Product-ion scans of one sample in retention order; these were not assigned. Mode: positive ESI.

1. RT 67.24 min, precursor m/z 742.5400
dominant, 50-100%: m/z 175.133,299.061
major, 15-50%: m/z 157.122,167.055,184.073,225.043,233.175,239.095,285.009,300.062,301.059,344.975,355.070,359.028
minor, 4-15%: m/z 227.201,360.028,361.027,413.265,563.376,621.421,679.459,737.500

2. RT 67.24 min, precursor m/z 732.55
dominant, 50-100%: m/z 175.133,184.073
major, 15-50%: m/z 157.122,233.175,340.357
minor, 4-15%: m/z 159.138,176.136,291.216,341.360
trace, 0-4%: m/z 173.117,174.992,234.178,251.185,309.226,367.268,505.333

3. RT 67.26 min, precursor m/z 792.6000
dominant, 50-100%: m/z 175.133,233.175
major, 15-50%: m/z 184.074
minor, 4-15%: m/z 176.136,227.200,234.177,255.231,283.263,291.216,309.227,505.332,679.459,737.503
trace, 0-4%: m/z 215.164,251.184,309.278,367.267,531.879,762.425

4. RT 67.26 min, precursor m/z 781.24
dominant, 50-100%: m/z 175.133,393.297
major, 15-50%: m/z 227.201,233.174,255.232,413.266
minor, 4-15%: m/z 167.034,173.117,176.136,234.178,251.185,291.216,301.140,309.227,367.268,389.250,495.268,505.333,563.375,621.418,679.461,737.504

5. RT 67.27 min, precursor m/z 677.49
dominant, 50-100%: m/z 175.133
major, 15-50%: m/z 149.023,157.122,233.175
minor, 4-15%: m/z 159.138,165.091,173.117,176.136,227.200,234.178,247.206,251.185,278.283,285.297,288.289,291.230,309.226,367.269,447.292,563.376,621.422
trace, 0-4%: m/z 505.333

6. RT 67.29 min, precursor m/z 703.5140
dominant, 50-100%: m/z 175.133,312.326
major, 15-50%: m/z 149.023,157.122,233.175,313.329
minor, 4-15%: m/z 150.027,159.138,167.034,176.136,227.200,285.009,291.216,299.062,355.070,359.027,389.249,447.291,505.336,563.376,621.420,679.464

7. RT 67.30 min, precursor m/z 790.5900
dominant, 50-100%: m/z 175.133
major, 15-50%: m/z 184.073,227.200,233.175,291.216
minor, 4-15%: m/z 176.137,255.231,283.262,309.278,679.464,788.544
trace, 0-4%: m/z 173.117,228.204,234.177,285.011,309.228,349.115,349.256,425.312,505.330

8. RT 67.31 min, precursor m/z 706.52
dominant, 50-100%: m/z 227.200
major, 15-50%: m/z 233.174,495.267
minor, 4-15%: m/z 199.169,251.186,255.233,291.216,309.228,551.328,621.417
trace, 0-4%: m/z 283.261,312.327,316.321,389.247,409.267,563.372,592.536

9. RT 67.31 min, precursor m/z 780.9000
dominant, 50-100%: m/z 175.133
major, 15-50%: m/z 227.200,233.174,255.232
minor, 4-15%: m/z 167.034,173.117,176.136,215.164,228.203,234.178,251.185,291.217,309.227,367.269,393.297,447.294,505.335,563.377,621.418,679.461,737.497,738.511

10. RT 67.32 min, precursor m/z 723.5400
dominant, 50-100%: m/z 175.133
major, 15-50%: m/z 157.122,227.201,233.174,495.265
minor, 4-15%: m/z 159.138,176.136,184.073,199.169,251.184,291.217,309.227,367.269,389.250,439.200,447.291,496.269,505.332,551.332,563.380,621.419,679.461

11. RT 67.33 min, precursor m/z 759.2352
dominant, 50-100%: m/z 175.133,184.073,227.200
major, 15-50%: m/z 157.122,233.175,285.009,299.061,359.028,679.460,737.502,757.521
minor, 4-15%: m/z 159.138,176.136,225.043,291.216,300.062,355.069,360.029,447.293,505.335,563.376,621.419

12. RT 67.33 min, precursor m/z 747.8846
dominant, 50-100%: m/z 175.133,184.073
major, 15-50%: m/z 157.122,233.175
minor, 4-15%: m/z 159.138,173.118,176.136,185.078,227.200,234.178,251.185,283.262,291.216,309.227,367.268,389.250,447.292,505.333,563.377,621.421,679.462,737.500

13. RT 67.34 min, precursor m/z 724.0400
dominant, 50-100%: m/z 175.133
major, 15-50%: m/z 157.122,199.169,227.201,233.175,447.293,495.265,496.268,505.335,551.330,563.377,621.419,679.460
minor, 4-15%: m/z 159.138,171.138,176.136,184.074,247.204,255.232,309.228,367.268,389.250

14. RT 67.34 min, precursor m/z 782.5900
dominant, 50-100%: m/z 175.133,393.297
major, 15-50%: m/z 227.200,233.175,394.301,413.266,447.293,505.334,563.377,621.419,679.460,737.503
minor, 4-15%: m/z 176.136,255.232,301.141,309.227,331.208,389.251,414.270,564.385,680.464,738.505

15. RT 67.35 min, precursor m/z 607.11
dominant, 50-100%: m/z 133.086,175.133
major, 15-50%: m/z 157.122,233.175,285.009,355.070
minor, 4-15%: m/z 130.159,149.023,159.138,171.138,176.136,177.112,217.105,225.043,227.200,265.961,291.216,299.062,309.226,359.028,367.269,605.382

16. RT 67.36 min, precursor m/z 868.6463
dominant, 50-100%: m/z 157.122,175.133
major, 15-50%: m/z 149.023,159.138,227.200,233.174
minor, 4-15%: m/z 130.159,173.118,176.136,255.231,291.216,367.268,389.250,505.337,621.419,679.461,737.505,795.542,853.584
trace, 0-4%: m/z 133.086,234.178,447.290

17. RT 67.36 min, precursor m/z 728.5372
dominant, 50-100%: m/z 175.133
major, 15-50%: m/z 157.122,233.175,340.357,447.292
minor, 4-15%: m/z 159.138,167.034,176.136,184.073,227.201,234.177,255.232,291.216,338.341,389.251,448.295,505.334,563.377,564.381,621.416,622.421,679.460

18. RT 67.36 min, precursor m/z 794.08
dominant, 50-100%: m/z 175.133,227.200
major, 15-50%: m/z 184.073,233.174
minor, 4-15%: m/z 173.117,176.136,234.177,291.215,447.291,495.264,505.333,543.495,621.416,679.456,737.504,738.492
trace, 0-4%: m/z 255.232,283.264,389.253,447.219,762.432

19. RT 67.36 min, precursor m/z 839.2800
dominant, 50-100%: m/z 175.133
major, 15-50%: m/z 227.200,233.174
minor, 4-15%: m/z 173.118,176.136,215.164,234.178,251.185,291.216,309.227,367.269,425.310,447.291,505.333,563.377,621.417,679.459,737.506,795.543,837.563

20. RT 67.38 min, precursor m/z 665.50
dominant, 50-100%: m/z 495.266,496.269
major, 15-50%: m/z 175.133,359.028,439.203,440.206,551.329
minor, 4-15%: m/z 157.123,227.200,233.174,383.141,447.291,497.272,505.337,552.331
trace, 0-4%: m/z 225.042,285.009,327.078,384.142,389.249,621.418,663.440

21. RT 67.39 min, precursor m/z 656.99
dominant, 50-100%: m/z 175.133
major, 15-50%: m/z 157.122,227.200,233.175
minor, 4-15%: m/z 149.023,159.138,173.117,176.136,215.164,228.204,234.178,251.185,291.216,309.228,367.267,389.250,447.292,505.333,563.376
trace, 0-4%: m/z 158.126,193.143,621.418

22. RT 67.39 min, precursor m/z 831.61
dominant, 50-100%: m/z 175.133
major, 15-50%: m/z 233.175,285.009,299.062,359.027
minor, 4-15%: m/z 173.117,176.136,225.043,251.185,291.216,355.069,367.268,425.311,505.334,563.375,621.416,737.506,795.541
trace, 0-4%: m/z 300.061,389.250,447.293,679.461

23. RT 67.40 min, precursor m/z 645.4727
dominant, 50-100%: m/z 175.133
major, 15-50%: m/z 149.023,157.122,227.200,233.174
minor, 4-15%: m/z 158.126,159.138,176.136,234.178,239.106,251.185,256.263,291.216,347.176,389.250,425.311,441.291,447.291,505.335,563.375,564.379,621.418

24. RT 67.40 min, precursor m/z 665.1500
dominant, 50-100%: m/z 495.265
major, 15-50%: m/z 175.133,439.203,440.206,496.269,551.329
minor, 4-15%: m/z 157.122,227.200,233.175,359.028,383.140,497.272,552.331
trace, 0-4%: m/z 285.010

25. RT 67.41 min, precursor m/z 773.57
dominant, 50-100%: m/z 175.133
major, 15-50%: m/z 184.073,233.175,383.204,413.266,414.270
minor, 4-15%: m/z 176.136,227.200,255.231,285.009,291.216,299.062,301.141,355.068,367.268,447.293,505.334,563.377,621.419,679.460,737.503,771.487

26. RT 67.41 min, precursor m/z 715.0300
dominant, 50-100%: m/z 175.133,227.200
major, 15-50%: m/z 149.023,157.122,233.174
minor, 4-15%: m/z 158.126,159.138,173.118,176.136,234.178,251.185,283.263,291.216,309.227,367.270,425.310,505.334,563.377,621.419,679.461
trace, 0-4%: m/z 215.164,447.290

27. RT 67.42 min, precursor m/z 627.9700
dominant, 50-100%: m/z 227.200
major, 15-50%: m/z 149.023,175.133
minor, 4-15%: m/z 157.122,228.204,233.174,355.069
trace, 0-4%: m/z 133.086,150.027,176.136,285.010,291.216,422.802

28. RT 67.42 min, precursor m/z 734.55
dominant, 50-100%: m/z 175.133,184.073
major, 15-50%: m/z 157.122,227.200,233.174
minor, 4-15%: m/z 159.138,176.136,185.077,234.178,251.185,255.231,291.216,309.226,367.269,389.248,447.292,563.375,621.419,679.459
trace, 0-4%: m/z 158.126,174.992,505.333

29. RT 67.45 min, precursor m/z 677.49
dominant, 50-100%: m/z 233.175
major, 15-50%: m/z 227.200,247.205,251.185,291.217,291.228,309.227,367.267
minor, 4-15%: m/z 215.163,231.158,234.178,255.232,278.284,284.294,285.297,288.289,349.259,425.310,447.293,505.335,563.375,621.416

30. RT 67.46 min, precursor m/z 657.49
dominant, 50-100%: m/z 175.133
major, 15-50%: m/z 157.122,227.200,233.174
minor, 4-15%: m/z 149.023,158.126,159.138,173.118,176.136,228.204,234.178,251.185,291.216,309.227,367.268,389.251,447.293,505.333,563.373,621.416
trace, 0-4%: m/z 215.164,425.310

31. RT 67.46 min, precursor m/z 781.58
dominant, 50-100%: m/z 175.133,393.297
major, 15-50%: m/z 227.201,233.175,255.231,413.266
minor, 4-15%: m/z 167.034,173.117,176.137,228.204,234.177,291.215,301.141,309.227,367.269,389.249,447.292,505.335,563.376,621.416,679.459,737.500

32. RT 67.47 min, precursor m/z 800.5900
dominant, 50-100%: m/z 167.034
major, 15-50%: m/z 175.133
minor, 4-15%: m/z 168.037,233.175,795.544
trace, 0-4%: m/z 279.159,447.294,563.377,737.504

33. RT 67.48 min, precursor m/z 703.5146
dominant, 50-100%: m/z 175.133,312.326
major, 15-50%: m/z 149.023,157.122,227.200,233.175,313.329,679.461
minor, 4-15%: m/z 184.073,285.010,299.060,359.029,389.250,447.292,505.333,563.377,621.416
trace, 0-4%: m/z 176.137,177.112,223.063,331.210,680.471

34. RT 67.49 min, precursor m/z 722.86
dominant, 50-100%: m/z 175.133
major, 15-50%: m/z 157.122,184.073,227.200,233.174,495.266
minor, 4-15%: m/z 149.023,159.138,171.138,173.117,176.136,199.169,215.164,234.178,251.185,291.212,309.227,367.270,425.310,496.266,551.326,679.458

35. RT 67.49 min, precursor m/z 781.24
dominant, 50-100%: m/z 175.133,393.297
major, 15-50%: m/z 227.200,233.175,255.232,413.266
minor, 4-15%: m/z 167.034,176.136,184.074,228.204,234.179,251.186,291.216,301.141,309.227,367.269,447.294,505.333,563.378,621.421,679.463,737.500

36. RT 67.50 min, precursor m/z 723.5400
dominant, 50-100%: m/z 175.133,233.175
major, 15-50%: m/z 157.122,184.073,199.169,227.201,447.291,495.266,496.268,551.328
minor, 4-15%: m/z 159.138,171.138,176.136,234.178,255.232,367.269,389.250,439.203,505.334,563.374,621.419,679.464

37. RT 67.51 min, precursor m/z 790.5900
dominant, 50-100%: m/z 175.133
major, 15-50%: m/z 184.073,227.201,233.175
minor, 4-15%: m/z 176.136,234.178,255.231,283.263,291.216,299.060,309.279,788.034
trace, 0-4%: m/z 228.203,251.185,679.461,737.500

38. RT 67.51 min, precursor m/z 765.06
dominant, 50-100%: m/z 175.133
major, 15-50%: m/z 159.138,167.034,184.073,227.201,233.175,247.206,255.231,393.297
minor, 4-15%: m/z 176.136,228.204,283.263,291.231,349.256,389.249,394.300,447.291,495.265,563.376,621.416,679.458,737.505

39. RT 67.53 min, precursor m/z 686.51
dominant, 50-100%: m/z 149.023,175.133
major, 15-50%: m/z 157.123,233.175,255.232,285.010,299.060,359.029,360.028,446.383,684.608
minor, 4-15%: m/z 159.137,176.136,225.044,227.199,355.071,361.025,367.268,447.388,460.363,461.366,684.442

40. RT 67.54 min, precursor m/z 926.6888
dominant, 50-100%: m/z 175.133
major, 15-50%: m/z 130.159,157.122,233.175,299.062
minor, 4-15%: m/z 159.138,176.137,227.201,251.185,285.007,291.218,309.227,355.069,359.028,737.501,853.592
trace, 0-4%: m/z 149.045,225.042,389.254,447.292,563.374,679.466

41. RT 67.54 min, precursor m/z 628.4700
dominant, 50-100%: m/z 227.200
major, 15-50%: m/z 149.023,175.133
minor, 4-15%: m/z 157.122,228.204,233.174,422.803
trace, 0-4%: m/z 283.263,285.009,447.293

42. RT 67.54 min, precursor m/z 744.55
dominant, 50-100%: m/z 175.133,184.073
major, 15-50%: m/z 157.122,227.200,233.175,285.009,299.061,300.062,301.059,359.029
minor, 4-15%: m/z 159.138,167.055,225.042,355.070,360.027,361.028,413.265,447.293,563.377,621.420,679.461,737.497

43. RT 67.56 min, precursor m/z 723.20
dominant, 50-100%: m/z 175.133
major, 15-50%: m/z 157.122,184.073,199.169,227.200,233.175,495.266,496.268,551.329,679.462
minor, 4-15%: m/z 159.138,176.136,247.206,309.227,367.268,389.252,439.207,447.293,505.334,563.375,621.418,721.469

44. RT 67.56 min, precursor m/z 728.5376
dominant, 50-100%: m/z 175.133
major, 15-50%: m/z 157.122,167.034,233.175,340.357
minor, 4-15%: m/z 159.138,176.136,184.073,227.201,291.216,309.226,338.341,389.250,447.292,448.295,505.333,563.375,621.419,622.424,679.460,680.461,726.698

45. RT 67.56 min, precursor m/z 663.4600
dominant, 50-100%: m/z 495.266
major, 15-50%: m/z 175.133,439.203,496.269,551.329
minor, 4-15%: m/z 157.122,227.200,233.174,383.141,440.206,497.272,552.332
trace, 0-4%: m/z 505.334

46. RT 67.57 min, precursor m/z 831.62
dominant, 50-100%: m/z 175.133
major, 15-50%: m/z 233.175,285.009,299.061,359.028
minor, 4-15%: m/z 173.118,176.136,225.043,239.094,251.186,291.217,300.061,355.070,413.264,425.312,447.292,505.338,737.502,795.545
trace, 0-4%: m/z 360.027,621.414,679.460

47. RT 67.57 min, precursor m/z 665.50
dominant, 50-100%: m/z 495.266
major, 15-50%: m/z 175.133,359.028,439.203,440.206,496.269,551.328
minor, 4-15%: m/z 157.122,227.200,233.174,285.010,383.141,497.273,552.333
trace, 0-4%: m/z 176.136,327.077,447.291,621.416

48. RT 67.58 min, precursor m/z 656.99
dominant, 50-100%: m/z 175.133,227.200
major, 15-50%: m/z 157.122,233.175
minor, 4-15%: m/z 149.023,159.138,176.136,228.204,291.216,309.228,367.269,389.250,425.310,447.292,621.416
trace, 0-4%: m/z 158.126,173.118,234.179,251.185,505.330

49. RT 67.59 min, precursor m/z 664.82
dominant, 50-100%: m/z 495.266
major, 15-50%: m/z 175.133,439.203,440.207,496.269,551.329
minor, 4-15%: m/z 157.122,227.201,233.174,359.028,383.140,497.271,552.331

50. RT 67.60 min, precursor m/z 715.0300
dominant, 50-100%: m/z 175.133,227.201
major, 15-50%: m/z 149.023,157.122,233.175
minor, 4-15%: m/z 159.138,176.136,215.164,228.204,234.178,251.185,291.216,309.226,367.268,389.248,425.309,447.292,505.332,563.376,621.419,679.459,713.514

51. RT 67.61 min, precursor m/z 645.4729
dominant, 50-100%: m/z 175.133
major, 15-50%: m/z 149.023,157.122,227.201,233.174,256.263,389.251,441.291,447.293,505.334,563.375,621.419
minor, 4-15%: m/z 159.138,176.137,291.216,331.208,347.176,367.268,413.265,564.378,591.396,622.422

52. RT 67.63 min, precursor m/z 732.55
dominant, 50-100%: m/z 175.133,184.073
major, 15-50%: m/z 157.122,233.175,340.357
minor, 4-15%: m/z 159.138,176.136,291.215,341.362
trace, 0-4%: m/z 174.992,621.417

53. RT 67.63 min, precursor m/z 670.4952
dominant, 50-100%: m/z 149.023,175.133,227.200
major, 15-50%: m/z 157.122,233.175,285.009,299.061,359.027
minor, 4-15%: m/z 159.138,176.136,225.043,283.263,286.009,291.216,355.069,360.029,361.026,389.250,447.292,505.334,563.378,621.420

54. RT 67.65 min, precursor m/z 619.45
dominant, 50-100%: m/z 175.133
major, 15-50%: m/z 149.023,157.122,227.200,233.174
minor, 4-15%: m/z 130.159,133.086,159.138,176.136,228.232,229.140,291.215,477.822,495.832,563.381
trace, 0-4%: m/z 158.125,165.090,199.169,251.185,255.231,505.337,617.458

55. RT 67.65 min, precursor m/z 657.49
dominant, 50-100%: m/z 175.133,227.201
major, 15-50%: m/z 157.122,233.175
minor, 4-15%: m/z 149.023,159.138,173.117,176.136,215.164,228.204,291.216,367.267,389.250,447.292,505.334,621.420
trace, 0-4%: m/z 158.126,193.144,251.185,349.262,413.267,563.370

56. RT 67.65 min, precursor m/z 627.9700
dominant, 50-100%: m/z 227.200
major, 15-50%: m/z 149.023,175.133
minor, 4-15%: m/z 157.122,228.204,233.175
trace, 0-4%: m/z 167.034,176.136,283.262,285.010,355.070

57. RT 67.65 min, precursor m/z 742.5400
dominant, 50-100%: m/z 175.133,299.061
major, 15-50%: m/z 157.122,167.055,184.073,225.043,227.201,233.175,239.094,285.009,300.062,344.974,359.028,413.266
minor, 4-15%: m/z 159.138,176.136,291.216,301.059,355.069,360.030,679.461,737.503

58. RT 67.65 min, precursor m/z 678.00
dominant, 50-100%: m/z 495.266,551.328
major, 15-50%: m/z 175.133,233.174,439.202
minor, 4-15%: m/z 149.023,157.122,176.136,227.200,247.206,291.230,563.374,607.393
trace, 0-4%: m/z 255.232,278.284,447.289,505.334

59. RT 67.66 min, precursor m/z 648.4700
dominant, 50-100%: m/z 227.200,233.174
major, 15-50%: m/z 255.232,256.263,291.216,309.227,312.325,441.292
minor, 4-15%: m/z 228.203,234.178,251.185,259.242,264.268,265.961,278.284,347.177,349.257,367.268,425.310,505.334,563.380,621.416

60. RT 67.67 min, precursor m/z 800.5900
dominant, 50-100%: m/z 167.034
major, 15-50%: m/z 175.133
minor, 4-15%: m/z 168.037,233.174,279.158,447.291,563.376,621.417,679.460,737.503,795.544
trace, 0-4%: m/z 291.215,505.334

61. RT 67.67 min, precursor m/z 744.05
dominant, 50-100%: m/z 175.133,184.073,299.061
major, 15-50%: m/z 157.122,167.056,227.200,233.175,285.009,300.062,301.060,359.028,737.503
minor, 4-15%: m/z 159.138,176.136,225.043,355.068,360.029,413.266,447.290,505.334,621.419,679.460

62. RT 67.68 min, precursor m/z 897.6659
dominant, 50-100%: m/z 175.133
major, 15-50%: m/z 157.122,233.175,447.295,563.377,679.461,737.504,795.544,853.586
minor, 4-15%: m/z 130.160,159.138,176.136,215.165,251.185,309.226,389.250,505.333,621.416,680.463
trace, 0-4%: m/z 133.086,234.178,854.593

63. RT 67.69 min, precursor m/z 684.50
dominant, 50-100%: m/z 149.023,175.133
major, 15-50%: m/z 157.122,225.043,233.175,285.009,299.061,355.070,359.028,446.384,460.360
minor, 4-15%: m/z 159.138,176.136,360.029,447.293,447.385,496.268,497.273,505.334,563.379,621.418,679.461

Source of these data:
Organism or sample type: Theonella swinhoei
Instrument: Q Exactive
Sample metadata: strain: yellow chemotype; material: whole sponge
Title: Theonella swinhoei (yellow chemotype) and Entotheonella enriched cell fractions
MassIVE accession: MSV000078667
